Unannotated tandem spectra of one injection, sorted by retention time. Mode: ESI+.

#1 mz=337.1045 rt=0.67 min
133.1097 8
146.0765 3
162.0531 4
175.0243 3
179.0253 5
179.0667 7
182.0873 7
207.0641 3
212.9155 6
240.9532 7
273.1071 6
295.0355 5
299.1657 6
301.2127 5
313.1613 4
337.1067 100

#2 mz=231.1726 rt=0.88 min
86.0949 100
88.0683 6
139.0203 5
160.9566 5
185.1648 10
188.9211 4
196.1380 9
210.0709 10
229.1405 10
231.1702 49

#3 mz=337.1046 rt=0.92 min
207.0906 3
219.1055 5
225.1190 5
275.0598 7
277.2102 10
277.9530 6
283.9590 8
322.1316 5
334.6984 4
335.1859 12
335.2249 6
337.1080 100

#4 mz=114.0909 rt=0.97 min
90.9476 2
114.0923 100

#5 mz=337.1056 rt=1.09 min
124.0431 11
162.9280 6
176.1123 8
180.9981 5
198.0422 5
221.0308 7
232.9349 5
275.1582 4
277.1216 7
283.1586 6
293.9150 3
312.9117 5
313.0539 11
317.1805 3
317.9095 5
321.8376 7
335.1285 5
337.1036 100

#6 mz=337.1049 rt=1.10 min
103.9486 12
105.0699 10
153.1287 10
165.0928 11
172.9413 5
178.0805 12
189.0065 10
209.0802 9
243.0350 13
249.1175 9
252.9580 6
261.0295 13
286.0318 5
286.1955 5
292.0046 10
292.9987 7
296.9256 7
298.1390 13
299.1465 15
307.1107 9
317.2030 8
331.2227 7
335.1302 9
337.1030 100

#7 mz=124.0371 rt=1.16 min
84.9569 4
109.0274 13
112.0442 7
112.9631 10
115.9630 7
116.9756 10
122.0414 11
124.0391 100

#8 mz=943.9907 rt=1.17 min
196.0338 5
259.9637 6
420.6787 4
473.9605 6
480.7620 5
526.7810 7
576.8333 8
590.7879 5
628.8693 5
654.8583 5
659.8637 4
683.9552 7
694.7933 6
715.2972 3
787.8188 5
790.2007 5
799.7374 3
864.0623 11
895.7908 8
922.0115 4
943.9919 100

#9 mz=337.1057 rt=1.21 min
136.0704 10
193.0816 6
250.0376 6
252.1282 5
311.1977 9
335.2760 12
337.1045 100

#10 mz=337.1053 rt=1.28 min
125.0971 8
151.0977 5
201.0041 6
206.0355 5
216.0159 4
251.9596 6
264.1649 8
277.9789 6
278.7047 11
280.1588 7
295.9226 9
337.1053 100

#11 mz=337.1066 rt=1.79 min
120.0668 6
171.9933 7
234.9782 4
236.0656 9
238.0784 8
245.0449 3
249.0108 6
253.1930 10
316.8707 4
337.1085 100

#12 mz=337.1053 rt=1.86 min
195.0646 6
205.0391 8
279.0403 12
301.1176 6
317.2045 11
337.1060 100

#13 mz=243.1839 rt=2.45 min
81.0686 18
84.0842 15
102.0908 85
104.0715 12
123.1189 27
124.9547 13
129.0636 6
168.1130 8
175.0085 7
177.9802 14
198.0455 10
200.0005 9
201.9781 5
203.8806 8
209.1199 6
210.0909 9
218.9749 8
243.1834 100

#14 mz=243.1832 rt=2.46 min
81.0693 5
82.0734 1
83.0826 2
85.0636 1
86.0984 2
95.0844 1
96.0644 1
101.0648 2
102.0915 27
103.0984 3
118.9436 1
121.0630 1
123.0963 1
123.1158 7
124.1215 2
128.1057 2
134.9969 1
137.1379 2
138.0615 1
143.0049 2
163.1107 1
177.0742 2
177.9550 2
184.1726 1
189.0905 1
191.1090 1
198.1096 1
198.1467 2
209.0097 1
209.1122 1
219.0570 1
220.9555 2
227.1270 2
229.0501 1
239.1454 1
243.1843 100

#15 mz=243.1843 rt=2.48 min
81.0705 6
85.0820 2
101.0261 2
102.0916 25
103.0739 1
116.0028 1
120.0879 2
123.1152 13
124.1169 2
128.1086 6
139.0757 1
140.1142 1
143.1183 2
148.9743 2
151.0900 2
155.9749 2
167.1219 2
169.0839 2
194.9849 2
209.0183 2
218.9960 1
219.9479 1
223.1282 3
224.2070 2
228.7773 3
238.0416 2
241.0689 1
243.1839 100

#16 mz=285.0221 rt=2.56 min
92.0373 11
96.0440 11
108.0266 13
108.0448 26
121.0254 15
123.0421 8
132.0123 11
132.1004 12
139.0676 10
154.0676 9
156.0121 100
157.0145 32
158.0067 13
167.1415 7
178.1646 9
179.0320 11
182.9951 8
187.1416 10
189.0543 13
199.0461 9
201.1295 15
209.0793 15
218.9967 12
219.0306 11
225.1200 15
228.1280 10
237.2213 9
249.1922 13
258.0648 11
261.1054 8
261.8207 16
265.0645 10
270.9280 11
283.2472 8
285.0240 82

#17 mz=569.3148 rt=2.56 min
86.0946 4
125.0176 4
129.0993 5
149.0578 6
172.0781 4
189.0165 8
217.0823 4
230.1187 4
238.1459 5
243.9592 3
268.1242 4
277.1038 4
278.0796 4
289.3164 6
297.1612 6
308.0860 6
314.1652 5
321.1310 5
327.1935 7
329.1108 8
337.1044 4
342.1729 5
352.0407 5
355.9338 3
365.1542 6
370.8294 4
373.0628 6
403.1641 4
422.4545 6
434.1151 5
445.1297 5
470.4870 6
480.0714 5
506.9918 6
511.9939 4
569.3149 100

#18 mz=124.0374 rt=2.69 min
84.9587 4
97.0644 6
109.0280 18
119.9538 6
124.0381 100

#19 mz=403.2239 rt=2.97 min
119.0476 4
120.0434 4
120.0818 4
123.0897 4
124.0734 4
130.0624 6
148.1021 3
159.0972 4
180.1020 19
188.0679 3
190.1323 4
192.1036 9
200.1096 6
200.9985 3
215.9904 3
218.1340 4
220.0937 3
226.0844 3
235.1262 6
236.1291 29
242.1163 4
260.1255 7
276.0955 4
278.0838 4
278.1400 100
278.8548 4
279.1358 9
294.1810 4
299.2450 3
303.1668 14
304.1734 3
313.1864 3
367.1732 4
374.2961 4
384.2900 4
401.3196 4

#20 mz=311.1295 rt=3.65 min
85.0626 4
113.0589 3
123.1152 3
125.0618 3
127.0755 4
142.9413 10
149.0586 3
149.0985 2
155.1385 5
160.9485 3
180.1288 2
183.1436 4
185.1610 3
196.1062 3
199.1012 3
209.1266 3
209.1551 2
232.1811 3
235.1220 3
237.1070 2
237.1513 2
253.0662 3
253.1623 3
253.2141 2
257.1428 2
266.1457 5
270.2745 5
291.1331 6
295.1656 2
306.9222 3
309.1597 2
309.3846 3
311.1261 100

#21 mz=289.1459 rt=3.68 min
114.0524 43
120.9568 48
122.0844 65
123.1188 37
139.0813 48
167.1082 56
172.0778 35
181.1571 48
191.0746 37
191.9142 41
193.1248 89
198.2168 100
209.1250 52
224.2374 31
239.1127 31
239.2312 43
255.2137 24
272.2464 57
273.1740 65

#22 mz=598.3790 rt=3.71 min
96.9806 4
120.0511 4
134.9655 8
135.0106 13
142.9379 5
147.0098 22
182.0406 7
193.1207 8
198.2287 21
199.2258 12
199.9728 3
251.1247 8
256.2598 4
285.1825 4
302.2151 4
311.1332 13
312.1129 8
329.0974 5
332.2243 25
333.2331 17
335.1108 5
350.2380 72
350.2846 10
351.2529 9
352.2422 5
360.6711 3
430.1942 100
431.2003 16
432.1881 6
474.2019 7
518.4194 22
521.4208 6
596.7524 4

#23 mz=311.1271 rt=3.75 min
81.0694 6
96.0405 12
97.0648 8
99.0806 7
121.0652 13
131.0723 7
142.9366 21
153.0894 10
159.1187 6
160.9501 7
165.1162 5
171.1381 6
193.1549 7
238.1201 5
282.2044 5
293.2162 6
294.2144 5
311.1302 100

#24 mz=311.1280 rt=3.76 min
99.0427 6
123.0700 5
133.1017 6
135.0369 6
142.9408 20
151.1382 9
159.1194 3
160.9428 10
171.1163 5
172.1095 4
178.1377 6
210.1224 7
230.1969 4
265.2113 5
292.1643 3
293.2152 5
311.1284 100

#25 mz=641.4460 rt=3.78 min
81.0707 7
93.0683 5
95.0866 4
101.0579 3
105.0712 4
107.0846 4
119.0762 2
120.0919 2
121.1011 4
123.1157 3
133.1036 5
135.1190 4
145.1027 5
147.1147 10
149.1337 5
159.1193 3
161.1316 6
163.1570 2
175.1497 3
177.1652 5
187.1490 3
190.1600 2
195.1357 3
201.1640 6
203.1828 2
209.1531 3
215.1772 3
229.1934 2
243.2100 3
247.1710 3
263.2043 6
321.2661 2
339.2676 11
357.2814 100
358.2835 17
375.2942 6

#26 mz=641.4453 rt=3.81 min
81.0700 5
95.0850 4
107.0852 4
109.0993 4
119.0839 4
121.1006 3
145.1028 8
147.1177 17
149.1340 3
159.1203 4
161.1345 8
167.1148 4
173.1358 8
175.1537 4
180.9831 3
181.1224 7
187.1453 3
195.1389 6
199.1424 5
199.9960 4
201.1661 4
203.1809 6
223.1739 4
229.1545 4
229.1879 6
247.1792 6
261.1857 4
275.2025 5
289.1155 5
339.2697 12
357.2787 100
357.3517 4
358.2828 21
359.2808 6
375.2846 4
376.2916 4

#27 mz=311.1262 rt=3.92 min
85.0285 7
111.1124 4
142.9391 33
155.1060 4
169.1621 5
191.1023 3
193.1237 3
195.0815 4
196.1462 4
209.1909 4
217.1219 3
221.1482 5
256.0811 6
273.1974 7
282.1743 3
291.1934 4
292.1965 3
292.2545 4
309.2128 8
311.1270 100

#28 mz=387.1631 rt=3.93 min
85.0283 5
101.0555 5
115.0749 11
119.0825 6
136.9180 9
147.1161 5
159.1156 10
166.1266 5
172.9445 10
183.0723 5
190.9558 10
190.9734 7
191.1296 5
202.0240 5
208.9629 8
241.1783 5
246.9088 5
261.1804 5
301.2149 5
323.1065 5
323.1397 7
325.2538 7
331.1341 5
341.1317 100
342.1324 9
343.1251 8
359.1439 49
360.1400 13
361.1332 8
364.1464 5
371.2620 9
372.2555 5
377.1526 15
382.1363 5
382.1841 5
383.1528 6

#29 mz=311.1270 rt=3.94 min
79.0529 3
97.0670 4
101.0548 2
123.0788 3
142.9384 31
155.1083 3
160.9541 3
168.0455 4
202.1165 2
211.1372 2
215.0815 4
228.1118 2
235.1782 2
237.1483 2
238.1106 3
250.2272 5
263.1931 3
265.1600 2
266.1294 2
275.1716 3
277.2241 4
294.2144 2
308.2673 2
311.1290 100

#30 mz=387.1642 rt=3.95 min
77.9945 2
109.0961 2
172.9486 4
175.1496 2
190.9504 7
201.1554 2
221.0649 2
291.1075 2
303.2308 2
305.1045 3
323.1242 3
324.1234 3
324.3256 2
325.2583 8
326.2534 3
328.8642 2
330.1677 3
341.1311 100
342.1372 12
343.1313 7
353.2513 5
359.1419 51
359.3158 2
360.1414 6
364.1477 12
365.1586 4
371.2541 11
372.2582 2
374.0968 2
377.0766 2
377.1525 17
382.1560 5

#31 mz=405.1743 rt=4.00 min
99.0453 10
131.9737 17
136.9103 10
141.9952 11
153.0998 12
172.9416 23
178.0780 11
186.0225 11
190.9493 16
196.9443 11
211.9332 48
214.9532 17
229.9409 100
232.9603 29
234.9606 16
235.1687 9
250.9774 19
258.1326 24
273.9790 13
277.1488 39
292.2759 15
300.1581 42
303.1841 11
305.1161 11
321.1871 13
322.2132 10
339.0677 9
341.1335 88
342.1312 19
357.1118 15
359.1472 31
375.1123 18
376.1167 9
384.1627 11
398.1303 25
399.1243 13

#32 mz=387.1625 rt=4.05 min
85.1031 3
109.1008 4
136.9124 4
137.0466 3
154.8999 4
154.9311 6
164.1133 4
172.9448 15
174.9368 3
190.9554 12
190.9842 4
202.1665 3
228.9055 5
274.2196 3
281.2144 3
293.1306 3
302.1790 3
305.1578 3
308.2491 4
319.0819 3
323.0348 3
323.1286 3
341.0809 4
341.1325 100
342.1385 23
343.1271 7
351.2621 4
359.1410 66
360.1481 12
361.1474 6
365.1472 3
368.2905 3
371.1990 3
377.1524 11
378.1533 3
385.3351 4

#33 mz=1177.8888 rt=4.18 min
135.1181 2
149.1318 2
195.1395 3
201.1663 2
215.1805 3
221.1546 3
243.2102 4
247.1720 5
261.1863 2
275.2015 3
321.2614 3
339.2684 8
357.2802 100
358.2841 25
359.2872 3
375.2914 7
767.5824 2
785.5938 28
786.5966 16
787.5979 3

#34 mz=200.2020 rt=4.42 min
82.0286 10
98.9760 27
102.0858 11
111.0422 9
113.9621 7
116.1124 8
116.9832 7
121.0986 9
131.9955 12
134.9945 14
157.0491 10
175.9942 8
176.9684 6
177.0159 8
187.0892 10
200.2060 100

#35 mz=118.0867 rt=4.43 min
106.0206 9
106.0371 12
107.0141 12
116.0145 9
118.0847 100

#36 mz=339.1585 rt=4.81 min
139.1438 1
142.9379 14
144.9364 1
160.9509 2
179.0222 1
196.0775 2
209.0585 2
210.1130 2
211.0865 2
228.1213 2
303.2690 2
323.1301 2
327.2721 2
332.8911 4
336.2099 3
336.8127 2
337.1032 30
337.1635 2
339.1588 100

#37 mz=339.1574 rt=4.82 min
121.0613 2
142.9354 7
143.9358 3
167.1063 2
174.0767 1
207.1414 2
225.1006 2
251.1275 1
266.2194 2
279.0802 2
279.2318 2
299.1404 2
316.9852 2
321.0827 1
321.2536 3
337.0638 3
337.1059 15
337.1679 4
339.1599 100

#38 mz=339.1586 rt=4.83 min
111.1180 3
124.1204 2
142.9390 15
160.9453 1
209.0784 4
241.2038 2
263.1628 2
282.2124 2
291.1574 3
293.9801 3
337.1068 10
337.2416 2
339.1581 100

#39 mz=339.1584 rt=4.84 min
93.0705 3
142.9371 25
142.9630 5
143.9451 3
179.0978 3
321.2045 2
322.1738 3
337.1060 14
337.1638 5
339.1611 100

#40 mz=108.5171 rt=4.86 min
87.0049 100
91.0510 9
95.0139 11
96.0102 46
98.0147 14
106.0336 13
